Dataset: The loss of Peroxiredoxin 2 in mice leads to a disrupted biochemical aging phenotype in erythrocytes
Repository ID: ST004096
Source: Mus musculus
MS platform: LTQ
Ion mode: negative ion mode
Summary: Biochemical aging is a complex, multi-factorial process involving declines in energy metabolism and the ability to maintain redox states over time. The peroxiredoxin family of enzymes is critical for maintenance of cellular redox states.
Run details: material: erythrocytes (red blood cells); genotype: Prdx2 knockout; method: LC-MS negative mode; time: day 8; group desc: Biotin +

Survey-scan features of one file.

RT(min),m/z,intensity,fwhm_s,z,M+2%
5.15,414.2,3.8e3,3,-,-
5.15,390.3,3.7e3,1,-,-
5.15,847.5,3.1e3,3,-,-
5.15,458.4,2.7e3,7,-,-
5.15,501.3,2.3e3,2,-,-
5.15,529.7,2.2e3,2,-,-
5.15,659.1,1.8e3,3,-,-
5.15,792.5,1.8e3,3,-,-
5.15,845.9,1.3e3,3,-,-
5.15,389.3,7.4e3,2,-,-
5.15,362.2,6.2e3,2,-,-
5.15,466.1,3.3e3,5,-,-
5.15,871.0,2.5e3,4,-,-
5.15,404.5,2.4e3,3,-,-
5.15,859.9,2.2e3,6,-,-
5.15,475.9,2.1e3,2,-,-
5.15,566.3,1.4e3,3,-,-
5.16,339.2,9.9e3,6,-,-
5.16,432.1,6.3e3,3,-,-
5.16,656.2,4.1e3,5,-,-
5.16,714.4,2.0e3,3,-,-
5.16,632.6,2.0e3,4,-,-
5.16,503.4,1.6e3,6,-,-
5.16,511.0,1.5e3,3,-,-
5.17,377.0,7.9e3,3,-,-
5.17,374.8,5.7e3,4,-,-
5.17,424.3,5.5e3,2,-,-
5.17,380.4,5.4e3,2,-,-
5.17,451.3,4.0e3,3,-,-
5.17,419.5,4.0e3,4,-,-
5.17,358.5,3.9e3,6,-,-
5.17,430.6,3.5e3,3,-,-
5.17,248.3,3.1e3,4,-,-
5.17,846.6,2.1e3,3,-,-
5.17,657.6,1.9e3,2,-,-
5.17,660.2,1.9e3,6,-,-
5.17,844.4,1.4e3,4,-,-
5.17,266.4,1.4e4,2,-,-
5.17,290.3,1.3e4,3,-,-
5.17,291.2,1.2e4,3,-,-
5.17,197.2,1.0e4,10,-,-
5.17,363.3,7.3e3,2,-,-
5.17,372.1,6.8e3,5,-,-
5.17,375.1,3.4e3,8,-,-
5.18,379.4,8.5e3,4,-,-
5.18,359.5,7.0e3,2,-,-
5.18,272.3,4.7e3,7,-,-
5.18,756.3,4.3e3,2,1,-
5.18,335.4,3.8e3,3,-,-
5.18,490.3,3.4e3,4,-,-
5.18,427.3,2.9e3,9,-,-
5.18,498.6,2.2e3,3,-,-
5.18,778.4,1.8e3,7,-,-
5.19,355.2,1.4e4,3,-,-
5.19,416.2,6.6e3,3,-,-
5.19,437.3,2.7e3,4,-,-
5.19,513.1,2.6e3,6,-,-
5.19,584.3,2.2e3,4,-,-
5.19,470.3,2.1e3,6,-,-
5.19,866.0,1.6e3,4,-,-
5.20,356.4,8.1e3,3,-,-
5.20,286.4,4.4e3,5,-,-
5.20,294.5,3.6e3,2,-,-
5.20,240.2,3.4e3,8,-,-
5.20,497.3,2.3e3,3,-,-
5.20,548.4,2.2e3,3,-,-
5.20,854.4,6.9e3,14,-,-
5.20,391.3,6.5e3,4,-,-
5.20,374.3,5.9e3,6,-,-
5.20,442.4,3.6e3,2,-,-
5.20,884.7,2.4e3,4,-,-
5.20,620.4,1.6e3,2,-,-
5.20,565.2,1.5e3,3,-,-
5.21,818.1,1.4e4,12,-,-
5.21,770.2,1.0e4,2,1,-
5.21,221.3,8.8e3,2,-,-
5.21,426.4,8.2e3,3,-,-
5.21,678.2,5.6e3,2,-,-
5.21,423.4,5.6e3,3,-,-
5.21,820.2,4.8e3,10,-,-
5.21,193.2,4.7e3,8,-,-
5.21,490.8,3.8e3,5,-,-
5.21,776.4,3.3e3,4,1,-
5.21,902.6,2.3e3,3,-,-
5.21,559.6,2.3e3,4,-,-
5.21,747.1,1.3e3,2,-,-
5.22,448.5,7.3e3,5,-,-
5.22,132.2,5.6e3,19,-,-
5.22,461.5,4.8e3,5,-,-
5.22,557.3,2.2e3,4,-,-
5.22,623.3,1.9e3,2,-,-
5.22,489.4,9.7e3,3,-,-
5.22,368.3,9.6e3,3,-,-
5.22,181.1,5.8e3,21,-,-
5.22,342.4,5.2e3,7,-,-
5.22,543.6,4.6e3,3,-,-
5.22,260.6,2.9e3,4,-,-
5.22,276.1,2.8e3,3,-,-
5.22,802.5,2.3e3,3,-,-
5.22,537.3,2.1e3,3,-,-
